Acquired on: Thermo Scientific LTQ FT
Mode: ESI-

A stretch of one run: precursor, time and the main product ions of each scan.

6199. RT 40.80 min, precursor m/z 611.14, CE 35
- dominant, over 50%: 449.03; 485.01
- major, 15 to 50%: 287.09; 323.07; 450.11; 486.09
- trace, up to 4%: 285.09; 301.07; 433.08

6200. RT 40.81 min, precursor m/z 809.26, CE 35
- dominant, over 50%: 707.07
- major, 15 to 50%: 708.12; 725.12
- minor, 4 to 15%: 515.19; 726.13
- trace, up to 4%: 284.15; 285.03; 517.38; 575.11

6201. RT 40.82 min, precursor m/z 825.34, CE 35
- dominant, over 50%: 737.18
- minor, 4 to 15%: 738.23; 779.19; 780.32; 781.12
- trace, up to 4%: 533.29; 723.00; 741.10; 743.41; 763.51; 778.49; 791.23; 801.13

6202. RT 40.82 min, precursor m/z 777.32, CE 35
- dominant, over 50%: 733.16
- major, 15 to 50%: 731.24
- minor, 4 to 15%: 613.11; 614.03; 730.55; 732.34; 734.27
- trace, up to 4%: 597.38; 615.14; 729.31; 744.12; 753.65; 754.89; 756.81; 757.79

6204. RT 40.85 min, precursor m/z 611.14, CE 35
- dominant, over 50%: 449.02; 485.00
- major, 15 to 50%: 287.03; 450.08; 486.02
- minor, 4 to 15%: 285.08; 323.01; 433.05
- trace, up to 4%: 288.03; 301.06; 459.09

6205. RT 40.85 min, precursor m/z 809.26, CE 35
- dominant, over 50%: 707.07
- major, 15 to 50%: 708.16; 725.10
- minor, 4 to 15%: 515.15; 575.06; 726.11
- trace, up to 4%: 284.14; 285.07; 516.22; 517.22; 587.06; 593.07; 763.09

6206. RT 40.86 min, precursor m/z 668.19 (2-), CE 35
- dominant, over 50%: 271.05; 1065.14
- major, 15 to 50%: 1066.17
- minor, 4 to 15%: 272.08; 622.08; 921.15; 963.03; 1046.92; 1067.22
- trace, up to 4%: 447.12; 620.51; 621.26; 623.12; 633.16; 922.27; 964.25

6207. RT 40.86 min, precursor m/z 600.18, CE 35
- dominant, over 50%: 270.97
- major, 15 to 50%: 328.14; 432.99
- minor, 4 to 15%: 272.05; 462.92; 530.93; 554.13; 555.11; 575.89; 576.69
- trace, up to 4%: 207.91; 329.10; 433.84; 438.85; 519.19; 532.67; 537.77; 551.83; 552.52; 553.21; 555.95; 581.12

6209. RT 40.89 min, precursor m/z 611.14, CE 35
- dominant, over 50%: 449.04; 485.03
- major, 15 to 50%: 286.97; 450.02; 486.15
- minor, 4 to 15%: 323.15
- trace, up to 4%: 288.08; 433.06; 459.14

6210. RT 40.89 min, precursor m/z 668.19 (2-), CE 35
- dominant, over 50%: 1065.13; 1066.13
- major, 15 to 50%: 271.02; 1067.20
- minor, 4 to 15%: 272.13; 622.19; 921.12; 922.16; 963.15; 964.18; 1047.04
- trace, up to 4%: 632.91; 1048.05

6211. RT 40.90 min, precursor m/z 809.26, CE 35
- dominant, over 50%: 707.10
- major, 15 to 50%: 515.24; 708.08; 725.04
- minor, 4 to 15%: 284.96; 516.26; 517.24; 575.07; 721.38; 726.22; 763.02; 763.97
- trace, up to 4%: 283.94; 689.14; 719.16

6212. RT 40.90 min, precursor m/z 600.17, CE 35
- dominant, over 50%: 271.00
- major, 15 to 50%: 327.96
- minor, 4 to 15%: 272.00; 432.60; 433.22; 434.11; 464.84; 530.82; 553.07; 554.16; 555.00; 576.42
- trace, up to 4%: 207.97; 209.18; 379.89; 422.87; 459.51; 462.86; 532.83; 552.17; 555.99; 557.17; 575.31; 577.90; 600.46

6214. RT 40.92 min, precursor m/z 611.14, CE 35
- dominant, over 50%: 449.00; 485.01
- major, 15 to 50%: 286.96; 450.03; 486.09
- minor, 4 to 15%: 323.04
- trace, up to 4%: 288.04; 433.07

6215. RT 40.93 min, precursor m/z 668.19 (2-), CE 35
- dominant, over 50%: 271.01; 1065.09; 1066.16
- minor, 4 to 15%: 272.01; 921.20; 963.10; 1046.97; 1067.17
- trace, up to 4%: 622.00; 633.05; 902.99; 922.27; 964.22; 1048.05

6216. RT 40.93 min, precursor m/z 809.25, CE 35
- dominant, over 50%: 707.12
- major, 15 to 50%: 515.21; 708.17; 725.12
- minor, 4 to 15%: 516.24; 517.17; 575.06; 719.22; 721.20; 726.12; 761.23; 763.04
- trace, up to 4%: 285.07; 557.21; 659.02; 688.71; 762.00; 764.66; 765.30

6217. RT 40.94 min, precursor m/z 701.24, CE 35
- dominant, over 50%: 654.99; 657.06
- major, 15 to 50%: 270.99; 633.02; 634.02; 653.85; 656.26; 677.97; 681.32
- minor, 4 to 15%: 306.20; 491.97; 536.90; 579.09; 618.20; 619.92; 620.94; 632.09; 639.69; 642.77; 644.85; 651.00; 652.69; 662.94; 665.10; 677.31; 679.07; 682.42; 683.28

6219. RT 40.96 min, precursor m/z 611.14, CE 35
- dominant, over 50%: 449.07; 485.00
- major, 15 to 50%: 287.10; 450.10; 486.06
- minor, 4 to 15%: 323.03
- trace, up to 4%: 288.15; 433.02

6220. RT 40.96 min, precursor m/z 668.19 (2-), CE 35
- dominant, over 50%: 270.98; 1065.13
- major, 15 to 50%: 1066.13
- minor, 4 to 15%: 271.95; 632.98; 921.10; 963.02; 964.13; 1047.01; 1067.23
- trace, up to 4%: 532.47; 622.00; 623.07; 922.16; 1048.05

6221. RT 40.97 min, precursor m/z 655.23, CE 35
- dominant, over 50%: 637.05
- major, 15 to 50%: 484.10; 594.08; 619.05; 635.06; 636.31; 638.07
- minor, 4 to 15%: 476.09; 485.16; 491.20; 502.02; 543.06; 561.05; 595.11; 620.09
- trace, up to 4%: 328.02; 519.77; 562.02; 576.08; 595.93; 609.40

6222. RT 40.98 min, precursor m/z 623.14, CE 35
- dominant, over 50%: 270.95
- major, 15 to 50%: 501.00
- minor, 4 to 15%: 271.96; 460.01; 461.08; 485.71; 502.00; 540.32; 576.96; 579.03; 579.91; 585.28
- trace, up to 4%: 403.15; 422.99; 486.56; 511.96; 542.42; 555.97; 563.91; 571.26; 574.76; 575.95; 577.72; 578.35; 588.60; 590.16; 603.43; 605.26

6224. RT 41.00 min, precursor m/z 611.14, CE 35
- dominant, over 50%: 449.06; 485.03
- major, 15 to 50%: 286.97; 323.13; 450.06; 486.10
- trace, up to 4%: 288.11; 433.10

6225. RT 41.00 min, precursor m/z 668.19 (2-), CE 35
- dominant, over 50%: 1065.16
- major, 15 to 50%: 270.97; 1066.15
- minor, 4 to 15%: 271.94; 921.16; 963.11; 1047.06; 1067.24
- trace, up to 4%: 622.17; 633.20; 922.06; 964.17

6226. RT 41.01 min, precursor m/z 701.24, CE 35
- dominant, over 50%: 657.07
- major, 15 to 50%: 537.01; 633.08; 652.84; 654.96
- minor, 4 to 15%: 271.08; 539.28; 564.35; 579.27; 595.23; 611.34; 618.01; 619.08; 634.23; 642.66; 643.62; 644.85; 654.00; 655.99; 658.03; 663.85; 677.08; 679.53; 681.20; 682.22; 683.56; 684.48
- trace, up to 4%: 411.02

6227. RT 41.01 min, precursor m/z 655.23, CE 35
- dominant, over 50%: 636.99
- major, 15 to 50%: 484.18; 619.08; 620.16; 635.11; 638.11
- minor, 4 to 15%: 458.14; 475.93; 485.11; 502.12; 543.09; 561.11; 575.96; 594.09; 595.10; 608.79
- trace, up to 4%: 328.12; 544.19; 562.05; 577.00; 596.08; 607.91; 609.87; 610.93

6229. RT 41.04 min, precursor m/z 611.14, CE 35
- dominant, over 50%: 449.04; 484.97
- major, 15 to 50%: 287.02; 450.09; 486.09
- minor, 4 to 15%: 323.07
- trace, up to 4%: 288.05; 301.08; 324.04; 433.01; 459.05

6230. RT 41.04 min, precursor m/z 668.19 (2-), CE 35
- dominant, over 50%: 1065.13; 1066.17
- major, 15 to 50%: 271.00
- minor, 4 to 15%: 272.09; 921.04; 963.11; 964.15; 1046.97; 1067.29
- trace, up to 4%: 532.49; 622.17; 922.23; 1048.11

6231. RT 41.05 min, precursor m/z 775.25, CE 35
- dominant, over 50%: 613.08
- minor, 4 to 15%: 341.06; 614.15; 731.11
- trace, up to 4%: 271.18; 727.97; 729.08

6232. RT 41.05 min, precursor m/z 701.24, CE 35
- dominant, over 50%: 537.00; 657.06
- major, 15 to 50%: 538.19; 653.82; 655.05; 655.88; 677.24; 678.38
- minor, 4 to 15%: 267.36; 271.05; 433.12; 539.28; 599.53; 611.00; 619.20; 620.35; 632.96; 634.02; 638.82; 642.88; 652.84; 658.09; 664.08; 676.06; 679.56; 680.72; 682.02; 683.07

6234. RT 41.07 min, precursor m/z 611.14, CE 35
- dominant, over 50%: 449.06; 485.02
- major, 15 to 50%: 287.01; 323.02; 450.08; 486.08
- minor, 4 to 15%: 433.09
- trace, up to 4%: 288.04; 324.15; 459.08

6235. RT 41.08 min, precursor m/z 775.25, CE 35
- dominant, over 50%: 613.03
- minor, 4 to 15%: 341.11; 613.96
- trace, up to 4%: 271.07; 729.08; 731.21
